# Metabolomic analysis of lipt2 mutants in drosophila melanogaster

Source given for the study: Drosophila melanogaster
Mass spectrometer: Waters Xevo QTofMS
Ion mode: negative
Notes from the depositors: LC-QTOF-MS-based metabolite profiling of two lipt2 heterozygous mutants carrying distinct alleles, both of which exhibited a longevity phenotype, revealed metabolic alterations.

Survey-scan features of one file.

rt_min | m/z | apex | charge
0.72 | 114.060 | 1.0e1 | -
0.73 | 168.045 | 1.0e1 | -
0.74 | 142.981 | 1.1e1 | -
0.74 | 60.017 | 6.6e0 | -
0.74 | 192.060 | 2.0e0 | -
0.75 | 218.011 | 7.1e0 | -
0.78 | 101.026 | 3.0e0 | -
0.78 | 378.097 | 3.0e0 | -
0.85 | 353.032 | 3.0e0 | -
0.86 | 229.053 | 4.1e0 | -
0.87 | 101.022 | 1.1e1 | -
0.87 | 287.055 | 1.0e1 | -
0.87 | 383.129 | 8.1e0 | -
0.88 | 279.082 | 1.2e1 | -
0.89 | 105.021 | 3.0e0 | -
0.91 | 114.016 | 1.5e1 | -
0.91 | 208.055 | 2.0e0 | -
0.92 | 146.177 | 3.0e0 | -
0.93 | 214.034 | 1.0e1 | -
0.93 | 450.055 | 3.0e0 | -
0.94 | 240.969 | 1.1e1 | -
0.96 | 174.112 | 4.1e0 | -
0.98 | 118.919 | 1.1e1 | -
0.98 | 142.021 | 6.1e0 | -
0.99 | 142.974 | 1.2e1 | -
1.00 | 71.016 | 9.1e0 | -
1.04 | 488.877 | 1.3e1 | -
1.04 | 98.969 | 1.0e1 | -
1.06 | 330.874 | 7.1e0 | -
1.06 | 87.008 | 5.1e0 | -
1.07 | 140.013 | 1.5e1 | -
1.07 | 114.058 | 3.0e0 | -
1.08 | 178.967 | 1.3e1 | -
1.08 | 202.991 | 1.3e1 | -
1.08 | 142.973 | 7.2e0 | -
1.08 | 147.030 | 7.1e0 | -
1.09 | 272.056 | 4.1e0 | -
1.12 | 99.128 | 2.0e0 | -
1.13 | 116.976 | 8.1e0 | -
1.14 | 198.632 | 8.1e0 | -
1.15 | 85.027 | 1.2e1 | -
1.15 | 270.984 | 1.2e1 | -
1.15 | 72.998 | 9.1e0 | -
1.16 | 87.011 | 4.1e0 | -
1.17 | 108.906 | 4.1e0 | -
1.19 | 103.003 | 1.2e1 | -
1.19 | 146.049 | 1.0e1 | -
1.19 | 71.016 | 9.1e0 | -
1.20 | 332.958 | 9.1e0 | -
1.20 | 192.957 | 9.1e0 | -
1.20 | 520.069 | 3.0e0 | -
1.21 | 132.034 | 6.1e0 | -
1.21 | 272.053 | 4.1e0 | -
1.21 | 105.016 | 3.0e0 | -
1.22 | 219.011 | 5.1e0 | -
1.23 | 236.084 | 1.4e1 | -
1.23 | 142.018 | 7.1e0 | -
1.23 | 100.009 | 6.1e0 | -
1.24 | 261.028 | 1.1e1 | -
1.24 | 170.828 | 5.1e0 | -
1.27 | 421.076 | 1.2e1 | -
1.27 | 240.971 | 1.2e1 | -
1.27 | 140.011 | 6.1e0 | -
1.27 | 281.006 | 3.0e0 | -
1.27 | 168.996 | 2.0e0 | -
1.29 | 252.934 | 1.0e1 | -
1.30 | 168.996 | 2.0e0 | -
1.31 | 191.014 | 1.5e1 | -
1.31 | 242.979 | 9.1e0 | -
1.31 | 179.057 | 5.1e0 | -
1.31 | 87.048 | 3.0e0 | -
1.33 | 268.984 | 1.3e1 | -
1.33 | 124.989 | 1.3e1 | -
1.34 | 201.023 | 4.1e0 | -
1.35 | 60.020 | 8.7e0 | -
1.36 | 112.985 | 1.5e1 | -
1.36 | 229.008 | 1.3e1 | -
1.36 | 208.056 | 5.4e0 | -
1.37 | 142.975 | 9.1e0 | -
1.40 | 114.056 | 5.1e0 | -
1.41 | 242.960 | 8.1e0 | -
1.41 | 140.004 | 6.1e0 | -
1.43 | 244.969 | 5.1e0 | -
1.43 | 187.014 | 4.1e0 | -
1.47 | 289.036 | 8.5e0 | -
1.49 | 111.011 | 2.0e0 | -
1.50 | 188.969 | 6.1e0 | -
1.51 | 300.044 | 1.4e1 | -
1.51 | 146.965 | 8.1e0 | -
1.51 | 201.020 | 7.1e0 | -
1.51 | 140.005 | 6.1e0 | -
1.51 | 61.987 | 4.1e0 | -
1.54 | 112.984 | 1.2e1 | -
1.55 | 242.966 | 1.1e1 | -
1.55 | 223.009 | 4.6e0 | -
1.59 | 175.822 | 5.1e0 | -
1.59 | 147.050 | 5.1e0 | -
1.59 | 91.004 | 2.0e0 | -
1.62 | 218.009 | 5.1e0 | -
1.63 | 231.032 | 6.0e0 | -
